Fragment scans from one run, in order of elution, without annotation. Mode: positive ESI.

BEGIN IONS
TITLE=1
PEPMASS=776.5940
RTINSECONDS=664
164.031 10
176.058 16
184.078 22
197.972 11
204.053 10
339.193 11
403.245 12
406.255 13
420.264 13
556.090 12
708.608 100
709.612 17
710.631 12
743.563 13
759.459 11
773.590 19
774.537 11
774.622 15
END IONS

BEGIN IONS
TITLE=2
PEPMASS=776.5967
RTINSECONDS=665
171.121 15
184.076 33
282.190 15
359.111 15
406.126 19
420.267 28
441.240 15
475.340 12
490.345 12
497.366 16
609.003 13
639.530 15
708.604 100
709.601 36
730.515 11
772.588 13
773.631 14
774.588 12
END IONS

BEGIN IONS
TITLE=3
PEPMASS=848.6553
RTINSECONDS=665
179.114 12
195.027 9
205.160 15
251.105 10
280.089 12
291.096 10
525.281 9
564.409 9
641.309 14
714.588 10
721.069 9
787.589 10
844.623 9
844.668 10
845.672 16
846.123 9
846.637 100
848.657 72
END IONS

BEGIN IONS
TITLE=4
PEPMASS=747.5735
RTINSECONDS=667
123.111 2
167.032 2
169.048 3
195.003 14
351.265 2
373.010 2
521.315 3
523.318 6
524.320 2
551.506 4
633.425 2
635.442 14
636.445 9
681.263 2
745.023 2
745.459 2
745.563 11
747.572 100
END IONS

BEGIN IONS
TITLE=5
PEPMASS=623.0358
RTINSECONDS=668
215.015 14
334.904 20
351.961 14
393.970 17
393.996 13
413.978 20
416.966 14
455.951 21
455.989 28
457.987 19
475.993 25
477.994 40
478.975 16
539.999 100
540.988 13
558.018 38
620.372 27
623.033 83
END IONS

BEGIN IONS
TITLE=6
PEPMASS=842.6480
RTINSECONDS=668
204.988 9
306.138 11
345.231 14
385.160 8
473.318 10
485.119 8
501.335 8
542.204 8
565.266 9
572.395 13
616.380 12
618.370 10
706.635 11
710.489 9
730.555 11
789.537 8
840.631 53
842.659 100
END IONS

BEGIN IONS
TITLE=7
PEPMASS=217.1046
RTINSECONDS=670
107.074 14
116.976 12
124.081 12
131.084 10
135.080 5
135.972 7
136.052 12
160.082 11
175.076 11
215.156 10
217.104 100
END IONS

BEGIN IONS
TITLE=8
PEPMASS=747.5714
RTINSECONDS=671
195.006 15
221.113 4
226.168 3
312.129 4
337.148 4
521.307 3
524.360 3
552.501 4
573.478 3
633.435 8
634.441 4
635.451 22
636.450 9
677.588 3
688.400 3
744.500 4
745.563 44
747.577 100
END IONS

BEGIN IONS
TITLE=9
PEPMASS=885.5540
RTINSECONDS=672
310.012 3
473.238 4
515.247 7
516.236 4
519.222 3
533.238 4
575.200 3
575.261 17
576.254 7
605.228 9
609.276 3
611.247 8
747.563 4
811.574 3
825.543 5
826.541 3
869.554 3
885.556 100
END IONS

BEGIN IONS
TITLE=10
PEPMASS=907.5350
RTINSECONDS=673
135.117 7
146.897 7
201.015 8
226.954 8
541.246 9
555.227 10
556.241 8
575.273 8
576.257 11
577.306 7
607.285 10
615.231 15
624.256 9
661.281 14
665.159 8
904.571 12
905.652 7
907.538 100
END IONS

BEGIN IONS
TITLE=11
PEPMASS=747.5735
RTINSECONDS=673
195.004 13
253.239 4
291.127 5
334.206 4
344.303 5
349.201 6
521.307 19
633.430 22
634.421 8
635.452 19
636.465 8
679.543 5
680.526 8
725.841 5
745.168 4
745.560 100
746.067 4
747.575 59
END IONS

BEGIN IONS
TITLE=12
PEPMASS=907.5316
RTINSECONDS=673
99.120 87
157.105 90
187.133 75
203.131 70
256.846 74
317.241 63
327.949 62
330.013 70
385.236 74
516.258 80
551.206 81
576.273 67
579.199 82
633.233 62
661.332 61
662.302 79
905.192 100
905.760 81
END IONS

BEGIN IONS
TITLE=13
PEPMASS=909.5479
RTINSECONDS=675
189.076 7
239.090 6
284.905 9
285.006 9
473.361 11
594.464 8
623.494 7
629.263 8
633.210 6
635.236 8
690.684 9
697.479 7
746.576 8
895.065 7
903.612 10
906.666 7
907.532 73
909.556 100
END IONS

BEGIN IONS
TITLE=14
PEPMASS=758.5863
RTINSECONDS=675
137.130 16
179.067 18
231.063 15
234.104 18
239.173 19
291.155 16
347.181 15
348.183 20
349.198 23
391.283 20
439.127 20
575.439 39
601.456 18
690.602 100
691.607 40
741.595 18
756.495 21
756.604 41
END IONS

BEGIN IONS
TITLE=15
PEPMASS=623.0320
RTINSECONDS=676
125.986 12
265.942 10
269.942 14
270.989 10
333.926 15
345.208 10
351.955 14
373.969 11
393.974 14
413.984 42
415.971 14
462.105 11
475.988 20
477.990 23
540.011 100
558.023 28
574.392 11
623.031 69
END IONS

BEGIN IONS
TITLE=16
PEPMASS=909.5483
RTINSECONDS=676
185.042 9
216.101 10
239.094 12
306.098 9
377.202 10
539.238 17
587.254 10
594.286 8
633.231 8
643.526 18
648.103 9
649.452 12
676.593 8
685.652 8
906.496 13
906.680 14
907.530 79
909.548 100
END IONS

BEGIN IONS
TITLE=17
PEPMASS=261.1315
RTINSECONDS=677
163.120 7
186.879 9
194.007 10
199.140 10
202.871 7
220.865 4
244.150 12
261.132 100
END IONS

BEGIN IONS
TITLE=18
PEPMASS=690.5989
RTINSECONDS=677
237.107 10
267.251 15
273.085 8
290.263 16
316.950 11
347.254 10
352.247 5
375.275 7
393.218 9
423.012 10
441.238 11
548.898 8
575.488 13
622.520 14
687.538 6
688.594 6
690.601 100
END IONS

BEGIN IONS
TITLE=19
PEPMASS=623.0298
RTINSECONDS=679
105.988 10
142.937 14
185.941 10
268.988 13
311.951 19
331.284 12
331.950 12
347.230 10
393.969 10
413.985 13
415.962 11
476.000 20
477.958 12
477.983 14
540.009 49
541.019 12
558.020 20
623.037 100
END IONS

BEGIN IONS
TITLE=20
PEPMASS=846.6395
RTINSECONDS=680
177.020 13
179.105 9
243.000 8
369.177 12
401.134 15
405.158 9
519.066 9
520.295 8
580.570 12
709.125 10
734.518 12
767.537 8
781.536 11
789.335 9
843.495 9
843.548 11
845.081 12
846.646 100
END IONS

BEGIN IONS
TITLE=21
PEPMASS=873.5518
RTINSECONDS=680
317.065 4
445.289 4
503.250 6
535.232 35
536.232 12
537.251 5
546.221 7
592.281 6
594.244 23
595.192 5
595.255 100
595.357 5
595.753 4
596.253 34
597.260 10
734.636 5
831.024 4
873.559 54
END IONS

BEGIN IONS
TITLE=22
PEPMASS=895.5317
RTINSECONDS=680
122.098 6
189.166 4
302.006 3
339.189 3
358.961 4
538.244 5
539.237 5
541.220 100
541.310 5
542.220 22
543.212 4
616.242 5
617.239 24
618.237 14
619.248 4
645.493 3
655.267 5
895.535 22
END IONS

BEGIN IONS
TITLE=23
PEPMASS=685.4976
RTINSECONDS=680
123.114 8
158.966 10
163.078 8
229.189 7
271.035 14
305.256 10
314.301 8
551.390 9
604.971 7
617.510 100
618.453 6
618.519 44
619.515 17
639.176 8
647.465 13
683.353 4
683.586 9
END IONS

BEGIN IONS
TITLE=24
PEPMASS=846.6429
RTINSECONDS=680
146.985 15
156.979 12
226.943 12
245.227 14
265.280 14
309.271 12
585.456 17
590.452 14
598.529 10
641.064 14
734.524 36
736.526 19
775.642 11
779.281 10
780.710 14
811.622 13
842.150 14
846.633 100
END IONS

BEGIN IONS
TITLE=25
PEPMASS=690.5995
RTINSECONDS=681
117.960 16
207.855 9
251.122 18
287.234 13
347.203 20
401.186 10
409.356 9
414.332 20
452.327 11
530.930 13
560.381 13
597.484 9
652.987 13
672.635 9
682.896 16
687.753 9
688.352 9
690.602 100
END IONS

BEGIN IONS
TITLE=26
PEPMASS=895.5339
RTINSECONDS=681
164.026 6
320.227 6
541.163 8
541.225 100
542.228 50
543.214 6
543.451 5
545.156 4
549.092 5
575.365 4
585.193 7
616.232 7
617.240 21
618.234 7
630.237 4
830.460 5
854.692 5
895.522 11
END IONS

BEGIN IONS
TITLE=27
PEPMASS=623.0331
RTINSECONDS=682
127.996 12
227.988 9
331.959 15
352.966 9
374.990 11
391.960 10
393.968 10
415.978 30
442.318 11
457.982 13
475.995 15
477.995 12
540.004 75
558.018 21
594.147 10
621.018 13
621.356 11
623.036 100
END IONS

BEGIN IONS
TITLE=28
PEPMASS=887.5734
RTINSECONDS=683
373.952 7
531.429 8
532.234 8
551.241 8
576.290 10
591.264 18
592.264 28
593.277 7
594.292 9
595.277 8
608.284 14
609.273 37
610.276 14
621.054 7
827.548 14
828.556 7
885.557 77
887.564 100
END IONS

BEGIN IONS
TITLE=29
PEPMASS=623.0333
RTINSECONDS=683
289.950 36
310.932 23
351.956 16
371.138 18
393.991 16
394.971 22
413.969 17
455.998 21
457.981 18
476.010 17
478.003 20
494.030 16
496.032 21
540.009 79
540.205 17
558.021 20
620.382 17
623.036 100
END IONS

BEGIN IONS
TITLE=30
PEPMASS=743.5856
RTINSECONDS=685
195.004 89
225.998 17
280.211 16
347.194 15
357.219 15
380.008 16
466.245 15
551.497 18
675.535 18
677.639 15
678.596 100
679.601 35
682.642 18
706.032 16
739.572 16
741.570 22
741.604 17
743.588 19
END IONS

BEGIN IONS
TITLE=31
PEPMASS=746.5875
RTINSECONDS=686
104.982 5
195.005 21
196.994 5
304.194 4
402.300 5
421.161 5
473.158 4
573.471 5
641.391 5
678.598 100
679.604 36
680.612 11
700.596 8
725.475 10
744.496 7
744.543 5
744.602 10
744.849 6
END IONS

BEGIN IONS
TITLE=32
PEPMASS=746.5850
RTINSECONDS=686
124.120 6
142.940 7
150.058 8
157.086 10
195.004 35
335.190 6
362.261 7
401.305 6
439.214 6
551.524 8
678.603 100
678.727 6
679.598 51
680.604 31
680.693 6
713.576 6
743.427 6
744.141 11
END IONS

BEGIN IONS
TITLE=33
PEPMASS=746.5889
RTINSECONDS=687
194.971 11
195.008 20
293.208 7
357.170 8
386.274 9
507.336 8
521.321 9
551.490 7
602.549 9
678.597 100
679.599 40
680.601 11
700.593 10
743.425 7
743.535 17
743.605 9
744.167 11
744.833 19
END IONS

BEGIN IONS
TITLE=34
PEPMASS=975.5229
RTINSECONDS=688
553.220 100
554.237 37
554.297 7
555.242 11
556.219 10
575.208 14
619.192 9
629.150 7
629.239 71
629.302 7
630.246 23
634.217 9
840.616 7
907.529 35
908.522 22
908.566 16
909.536 17
929.522 13
END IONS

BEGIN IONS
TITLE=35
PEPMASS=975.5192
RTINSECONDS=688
210.975 7
386.470 9
553.221 100
554.228 45
555.211 8
575.213 14
597.237 9
598.230 14
629.236 67
630.235 14
652.287 7
907.526 47
908.539 53
909.536 15
929.508 16
930.509 10
931.528 9
947.580 8
END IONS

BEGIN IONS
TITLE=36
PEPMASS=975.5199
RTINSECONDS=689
525.680 13
553.217 100
554.232 40
569.215 14
576.212 22
598.215 13
619.201 9
629.238 81
630.237 45
633.191 10
633.246 14
907.538 77
907.613 13
908.538 40
909.561 17
910.566 9
921.430 11
929.526 17
END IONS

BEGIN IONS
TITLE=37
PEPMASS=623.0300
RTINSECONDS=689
115.960 23
186.970 23
193.042 18
226.974 19
248.978 19
287.950 18
288.932 16
291.995 20
351.952 17
393.970 34
413.973 20
415.975 37
455.985 30
475.999 18
478.012 61
540.006 100
558.015 70
623.026 100
END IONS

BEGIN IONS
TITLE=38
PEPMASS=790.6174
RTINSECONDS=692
120.989 6
141.006 8
334.892 4
340.273 6
349.242 6
397.254 4
420.271 11
513.357 6
573.245 5
721.338 4
722.623 100
723.628 41
724.576 5
724.629 13
745.620 5
776.613 6
787.626 4
788.495 4
END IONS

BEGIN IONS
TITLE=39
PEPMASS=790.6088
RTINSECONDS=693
120.982 6
146.981 6
221.114 5
420.266 32
434.060 4
560.178 5
563.242 5
580.406 6
655.219 5
720.610 3
722.479 4
722.626 100
723.629 44
724.604 6
724.646 15
727.279 4
764.496 5
787.031 4
END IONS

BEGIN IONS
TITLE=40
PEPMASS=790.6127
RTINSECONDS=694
193.083 3
301.211 3
317.194 3
402.248 6
420.276 15
433.123 3
491.152 4
601.297 2
711.935 3
722.627 100
722.861 3
723.633 59
723.718 5
724.629 16
725.624 3
786.623 2
787.591 3
788.621 2
END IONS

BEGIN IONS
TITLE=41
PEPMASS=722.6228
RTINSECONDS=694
115.962 7
175.148 7
261.052 7
313.081 7
342.115 8
428.347 6
435.060 8
453.297 7
501.190 7
551.705 7
584.490 7
587.551 12
608.224 10
719.446 10
719.576 17
720.471 7
720.587 10
722.620 100
END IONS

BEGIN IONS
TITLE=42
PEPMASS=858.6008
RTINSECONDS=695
115.964 6
158.962 7
161.129 8
169.079 8
367.158 4
420.263 5
501.377 5
575.482 5
597.476 4
720.554 5
722.625 100
723.627 59
724.634 11
802.532 5
817.498 5
855.604 6
855.656 5
856.611 5
END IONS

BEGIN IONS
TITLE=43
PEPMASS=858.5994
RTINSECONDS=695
146.982 6
218.081 4
283.015 5
387.238 7
388.057 4
398.286 8
722.560 5
722.624 100
722.784 5
723.283 6
723.629 31
724.632 6
736.483 5
743.585 4
788.584 6
789.032 4
793.083 7
855.192 4
END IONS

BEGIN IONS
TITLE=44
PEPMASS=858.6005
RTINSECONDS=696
120.966 11
270.989 8
279.069 8
283.019 11
289.039 8
402.255 12
419.023 9
420.254 10
479.356 9
587.538 9
722.621 100
723.643 82
724.624 21
741.569 8
788.526 10
818.050 14
854.629 8
854.945 10
END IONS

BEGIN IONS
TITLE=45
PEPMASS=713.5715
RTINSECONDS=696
117.962 20
132.000 17
149.058 19
149.135 17
175.152 15
253.274 13
282.180 18
306.169 16
416.345 13
418.228 17
433.344 18
576.517 15
587.471 14
614.533 16
622.019 40
694.658 25
711.558 27
713.567 100
END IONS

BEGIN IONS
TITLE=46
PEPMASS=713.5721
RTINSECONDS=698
95.089 13
315.187 10
316.985 11
322.996 7
338.171 7
385.252 13
433.336 14
461.204 12
553.321 7
573.493 7
622.021 23
649.417 7
653.555 6
694.676 9
711.171 7
711.444 9
711.572 28
713.568 100
END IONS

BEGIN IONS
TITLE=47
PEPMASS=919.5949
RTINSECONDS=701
158.960 5
346.041 6
347.971 5
515.203 5
578.229 6
581.274 22
581.337 7
582.288 9
592.273 5
593.283 8
640.277 21
640.312 15
641.301 59
642.300 28
833.582 6
845.118 5
917.721 10
919.592 100
END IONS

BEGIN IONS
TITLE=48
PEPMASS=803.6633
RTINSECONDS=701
146.979 27
181.949 20
237.216 20
246.024 18
321.036 27
409.175 16
465.266 22
597.536 18
690.615 17
734.561 17
734.658 100
735.664 68
736.674 42
745.494 19
756.667 35
757.632 16
771.968 31
789.656 24
END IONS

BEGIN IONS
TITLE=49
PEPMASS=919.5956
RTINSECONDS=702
141.064 5
545.228 5
581.270 24
582.276 15
583.276 9
593.268 5
594.234 4
600.197 4
606.238 4
609.248 7
640.172 5
640.286 22
641.297 55
642.299 37
643.307 11
786.978 5
916.702 5
919.591 100
END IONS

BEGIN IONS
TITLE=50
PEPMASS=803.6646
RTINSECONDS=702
163.004 10
179.952 12
226.001 9
227.977 11
246.067 9
307.035 9
354.174 9
357.237 9
522.356 9
529.377 9
601.521 10
619.481 15
666.308 10
722.644 12
732.627 10
734.669 100
735.551 12
735.662 45
END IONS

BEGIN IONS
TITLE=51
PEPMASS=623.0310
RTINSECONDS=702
168.004 13
216.022 11
299.306 11
316.952 13
329.952 21
351.952 19
372.947 10
393.961 15
413.982 20
458.002 13
475.997 27
477.982 34
540.006 96
558.034 23
559.004 17
619.442 20
619.495 11
623.036 100
END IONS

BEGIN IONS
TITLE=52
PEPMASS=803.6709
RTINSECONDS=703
263.240 11
286.976 9
348.241 13
379.273 10
619.495 20
642.957 13
725.568 10
734.663 100
735.587 10
735.665 25
736.680 11
737.698 11
745.437 9
756.634 18
801.344 13
801.614 11
802.126 11
803.666 91
END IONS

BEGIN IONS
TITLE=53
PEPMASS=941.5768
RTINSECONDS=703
214.130 16
324.047 10
483.085 9
515.926 11
539.242 18
551.214 18
587.261 100
588.261 27
589.236 11
603.147 13
618.185 9
628.211 10
659.261 16
663.268 11
664.285 17
762.994 11
881.655 12
941.574 29
END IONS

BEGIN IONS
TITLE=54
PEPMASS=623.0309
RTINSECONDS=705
173.135 17
207.952 14
270.909 15
274.932 14
288.933 21
349.971 19
393.965 36
413.971 28
415.967 21
455.991 21
457.980 17
475.995 22
540.002 100
541.004 18
555.760 16
558.017 69
620.362 27
623.040 56
END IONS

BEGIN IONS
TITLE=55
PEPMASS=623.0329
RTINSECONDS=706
191.035 14
245.942 15
274.961 16
290.931 12
329.956 13
331.947 17
333.947 14
365.971 15
393.970 26
413.968 13
414.964 15
455.981 24
476.003 41
477.984 43
505.977 19
540.006 100
558.020 36
620.469 16
END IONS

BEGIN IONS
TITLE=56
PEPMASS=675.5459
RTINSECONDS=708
101.099 14
147.052 9
155.021 16
251.156 8
259.243 11
331.098 8
563.414 12
569.374 10
584.063 12
587.562 9
605.511 10
613.008 9
626.380 10
629.366 10
653.481 9
673.320 12
673.512 11
675.556 100
END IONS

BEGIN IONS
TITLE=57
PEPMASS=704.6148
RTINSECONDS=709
97.098 11
117.957 14
162.087 12
189.017 15
228.025 13
280.291 19
282.279 21
286.214 12
447.326 7
463.460 19
495.284 8
568.976 12
573.602 11
622.033 10
669.987 20
701.587 13
702.725 13
704.625 100
END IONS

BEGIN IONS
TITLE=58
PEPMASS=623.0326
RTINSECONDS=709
194.048 12
211.141 16
247.937 12
311.953 12
331.967 16
336.941 12
349.968 14
393.967 18
415.972 18
416.978 18
469.200 12
476.003 27
477.993 45
484.098 12
540.000 70
558.031 37
619.368 17
623.036 100
END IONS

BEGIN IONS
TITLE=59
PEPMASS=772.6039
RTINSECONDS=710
178.164 2
195.001 6
231.082 2
360.251 2
365.229 3
662.504 2
704.615 100
705.615 41
706.621 16
707.622 4
726.598 9
727.588 4
END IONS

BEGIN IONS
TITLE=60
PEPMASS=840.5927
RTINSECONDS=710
217.157 7
323.086 6
427.352 6
480.331 8
651.347 6
667.275 6
704.503 8
704.619 100
705.460 6
705.617 47
706.613 11
706.668 7
707.613 10
757.570 9
776.571 6
837.289 15
837.544 7
838.337 6
END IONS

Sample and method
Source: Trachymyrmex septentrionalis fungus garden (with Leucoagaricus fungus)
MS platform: maXis
Study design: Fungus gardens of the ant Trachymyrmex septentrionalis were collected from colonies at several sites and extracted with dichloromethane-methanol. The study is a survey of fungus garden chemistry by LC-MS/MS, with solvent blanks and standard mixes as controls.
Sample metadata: setting: North Carolina (colony collection site); health: healthy; extract: dichloromethane-methanol 2:1; latitude and longitude as deposited: 34.41 N, 78.98 W; method: UPLC C18 reversed phase, maXis Q-TOF, ESI positive; material: fungus garden
Project: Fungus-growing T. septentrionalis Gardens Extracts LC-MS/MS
